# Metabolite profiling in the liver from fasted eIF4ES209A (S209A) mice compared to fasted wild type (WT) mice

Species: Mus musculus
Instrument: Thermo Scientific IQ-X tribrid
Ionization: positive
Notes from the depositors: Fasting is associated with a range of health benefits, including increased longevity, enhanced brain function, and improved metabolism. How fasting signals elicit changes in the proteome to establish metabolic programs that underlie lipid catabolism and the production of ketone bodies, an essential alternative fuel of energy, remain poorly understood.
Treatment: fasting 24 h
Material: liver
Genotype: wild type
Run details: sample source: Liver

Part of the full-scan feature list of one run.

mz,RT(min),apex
330.204,6.87,6.8e4
866.838,6.87,6.5e4
245.107,6.87,6.4e4
279.093,6.87,6.2e4
170.101,6.87,6.0e4
193.003,6.87,6.0e4
118.063,6.87,5.9e4
867.038,6.87,5.9e4
220.064,6.87,5.9e4
109.076,6.87,5.6e4
138.055,6.87,5.6e4
497.228,6.87,5.5e4
195.088,6.87,5.5e4
212.111,6.87,5.5e4
120.102,6.87,5.2e4
586.059,6.87,5.1e4
245.150,6.87,5.1e4
235.064,6.87,4.9e4
127.039,6.87,4.9e4
867.238,6.87,4.7e4
256.082,6.87,4.6e4
296.126,6.87,4.5e4
152.071,6.87,4.3e4
163.133,6.87,4.1e4
208.064,6.87,4.1e4
158.118,6.87,4.0e4
228.232,6.87,3.9e4
124.059,6.87,3.9e4
131.118,6.87,3.8e4
344.147,6.90,2.1e5
245.075,6.90,1.9e5
110.071,6.90,1.5e5
328.153,6.90,1.2e5
223.093,6.90,1.2e5
212.086,6.90,1.1e5
150.058,6.90,8.5e4
145.050,6.90,8.1e4
244.093,6.90,7.2e4
148.061,6.90,7.1e4
243.109,6.90,6.6e4
